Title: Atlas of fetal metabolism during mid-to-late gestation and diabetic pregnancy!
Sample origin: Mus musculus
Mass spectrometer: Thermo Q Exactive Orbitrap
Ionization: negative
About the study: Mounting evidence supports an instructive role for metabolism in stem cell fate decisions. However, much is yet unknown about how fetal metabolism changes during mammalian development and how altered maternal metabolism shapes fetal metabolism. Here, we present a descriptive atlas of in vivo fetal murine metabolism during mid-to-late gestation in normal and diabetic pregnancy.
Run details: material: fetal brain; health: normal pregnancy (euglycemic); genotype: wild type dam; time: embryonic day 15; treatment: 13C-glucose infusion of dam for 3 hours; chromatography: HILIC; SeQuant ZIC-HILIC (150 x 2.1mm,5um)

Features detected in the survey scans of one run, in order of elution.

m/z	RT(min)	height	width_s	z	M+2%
428.8714	22.94	1.6e4	13	-	-
484.8769	22.94	1.6e4	102	-	-
94.9755	22.94	1.5e4	50	-	-
236.1643	22.94	1.4e4	17	-	-
234.9203	22.94	1.3e4	17	-	-
210.9302	22.94	1.3e4	41	-	-
253.1432	22.94	1.3e4	17	-	-
388.8899	22.94	1.2e4	30	-	-
235.1802	23.00	9.0e4	24	1	-
235.9522	23.00	4.9e4	41	-	-
247.1803	23.00	2.9e4	20	-	-
194.9386	23.00	2.5e4	65	-	-
160.0750	23.00	2.3e4	20	-	-
166.0775	23.00	2.0e4	34	-	-
133.0641	23.00	2.0e4	24	-	-
248.1643	23.00	1.7e4	30	-	-
195.1012	23.00	1.4e4	27	-	-
278.1859	23.00	1.3e4	13	-	-
336.3256	23.00	1.2e4	24	-	-
176.8418	23.00	1.2e4	16	-	-
182.8971	23.06	6.3e4	55	-	-
248.9719	23.06	4.9e4	17	-	-
205.1582	23.06	4.0e4	23	-	-
233.1896	23.06	2.5e4	17	-	-
160.9098	23.06	2.4e4	27	-	-
123.9004	23.06	2.1e4	59	-	-
167.1173	23.06	2.1e4	34	-	-
105.9343	23.06	2.1e4	44	-	-
94.9543	23.06	1.7e4	123	-	-
329.2866	23.06	1.6e4	27	-	-
219.2089	23.06	1.3e4	174	-	-
167.0808	23.06	1.2e4	21	-	-
191.0180	23.11	7.6e4	59	1	20
411.0877	23.11	5.5e4	66	-	-
114.9346	23.11	5.3e4	118	-	-
343.0617	23.11	3.9e4	59	-	-
184.9509	23.11	2.7e4	169	-	-
182.9939	23.11	2.5e4	38	-	-
158.9099	23.11	2.4e4	27	-	-
163.1110	23.11	2.1e4	17	-	-
183.0798	23.11	1.3e4	17	-	-
224.9290	23.11	1.2e4	117	-	-
94.9686	23.17	2.9e4	60	-	-
182.9460	23.17	2.5e4	39	-	-
94.9760	23.17	1.6e4	34	-	-
182.9374	23.23	8.9e4	18	-	-
182.9543	23.23	8.6e4	130	-	-
120.0437	23.23	2.7e4	34	-	-
306.0749	23.29	1.9e4	143	-	-
140.0101	23.29	1.7e4	132	-	-
166.0449	23.29	1.3e4	58	-	-
139.0053	23.35	4.1e4	163	-	-
184.9364	23.40	6.0e4	92	-	-
200.9102	23.40	1.5e4	104	-	-
184.9854	23.46	3.4e4	43	-	-
94.9888	23.46	2.4e4	65	-	-
116.9327	23.46	2.3e4	129	-	-
96.9832	23.46	2.1e4	177	-	-
94.9757	23.46	1.5e4	180	-	-
186.5164	23.46	1.2e4	49	-	-
335.9004	23.52	1.8e4	131	-	-
182.9418	23.52	1.7e4	108	-	-
175.0232	23.52	1.2e4	98	-	-
186.9319	23.58	2.4e4	114	-	-
182.9375	23.65	1.0e5	83	-	-
336.8968	23.65	6.4e4	139	1	18
132.0285	23.65	1.3e4	327	-	-
124.0056	23.70	2.6e4	121	-	-
166.0771	23.70	2.2e4	21	-	-
169.1215	23.70	1.4e4	144	-	-
182.8985	23.76	4.5e4	39	-	-
396.0236	23.76	4.1e4	121	-	-
79.9553	23.76	2.6e4	115	-	-
109.9402	23.76	1.8e4	100	-	-
182.9872	23.82	9.6e4	57	-	-
440.8701	23.82	1.9e4	151	-	-
182.9810	23.82	1.6e4	39	-	-
182.9295	23.95	3.9e4	29	-	-
398.0189	23.95	1.9e4	96	-	-
141.9360	23.95	1.3e4	111	-	-
136.9467	24.00	3.0e4	111	-	-
259.9194	24.00	2.3e4	183	-	-
260.9166	24.00	1.4e4	192	-	-
106.0393	24.06	4.0e4	14	-	-
302.9265	24.06	2.4e4	169	-	-
166.0311	24.06	2.1e4	58	-	-
182.9897	24.12	1.1e5	108	-	-
184.9865	24.12	3.9e4	72	-	-
184.9663	24.18	5.9e4	68	-	-
185.0247	24.18	1.6e4	25	-	-
374.0418	24.18	1.5e4	126	-	-
278.9270	24.24	1.5e4	165	-	-
301.9301	24.24	1.3e4	165	-	-
166.0454	24.30	1.7e4	127	-	-
167.0521	24.30	1.6e4	106	-	-
183.0275	24.36	7.4e4	40	-	-
185.0262	24.36	2.7e4	58	-	-
184.9511	24.42	2.8e4	159	-	-
182.9959	24.48	2.7e4	32	-	-
379.9071	24.48	1.9e4	151	-	-
184.9364	24.54	4.5e4	83	-	-
242.9598	24.54	4.0e4	190	-	-
380.9036	24.60	3.1e4	169	1	-
299.2577	24.66	1.2e4	205	-	-
94.9687	24.72	2.7e4	97	-	-
167.0517	24.72	1.6e4	22	-	-
109.0026	24.72	1.4e4	47	-	-
182.9344	24.78	1.2e5	51	-	-
182.9552	24.78	8.6e4	150	-	-
182.9555	24.78	8.2e4	29	-	-
94.9819	24.78	1.2e4	36	-	-
163.9858	24.85	2.7e4	180	-	-
241.9636	24.90	1.9e4	155	-	-
248.5803	25.03	1.5e4	140	-	-
182.9868	25.09	9.7e4	14	-	-
182.9289	25.09	3.8e4	69	-	-
94.9692	25.09	2.0e4	72	-	-
77.0129	25.09	1.8e4	133	-	-
106.0393	25.15	5.2e4	15	-	-
94.9912	25.15	3.2e4	25	-	-
182.9785	25.15	2.7e4	29	-	-
182.8982	25.21	7.1e4	29	-	-
184.9662	25.21	6.4e4	94	-	-
183.0302	25.21	5.6e4	18	-	-
166.0454	25.33	1.8e4	101	-	-
182.9378	25.39	7.8e4	21	-	-
167.0520	25.39	1.8e4	36	-	-
184.9517	25.45	2.9e4	58	-	-
182.9878	25.51	9.9e4	93	-	-
139.0052	25.69	3.0e4	25	-	-
182.9542	25.81	9.2e4	89	-	-
182.9556	25.81	9.1e4	60	-	-
182.9916	25.81	8.1e4	25	-	-
184.9512	25.81	2.9e4	82	-	-
166.0777	25.81	2.2e4	22	-	-
194.9045	25.81	1.2e4	54	-	-
166.0286	25.87	2.9e4	85	-	-
182.8961	26.05	6.0e4	28	-	-
184.8923	26.05	1.9e4	29	-	-
184.9681	26.10	2.1e4	64	-	-
166.0599	26.22	1.8e4	90	-	-
167.0520	26.28	1.9e4	32	-	-
167.0519	26.58	2.1e4	25	-	-
184.8938	26.58	1.9e4	32	-	-
184.9858	26.70	3.8e4	25	-	-
94.9913	26.70	2.3e4	32	-	-
182.9810	26.75	1.8e4	68	-	-
182.9375	26.87	8.0e4	32	-	-
166.0310	26.87	2.0e4	32	-	-
182.9438	26.99	3.4e4	25	-	-
184.9512	26.99	2.8e4	88	-	-
182.9785	27.05	3.8e4	38	-	-
184.9882	27.05	3.6e4	57	-	-
166.0469	27.05	1.7e4	39	-	-
182.8967	27.17	7.2e4	52	-	-
182.9452	27.17	3.4e4	14	-	-
167.0520	27.17	2.0e4	63	-	-
166.0779	27.34	2.2e4	28	-	-
166.0596	27.40	1.8e4	49	-	-
182.9799	27.69	2.9e4	21	-	-
184.9858	27.80	3.8e4	28	-	-
166.0753	27.80	2.9e4	91	-	-
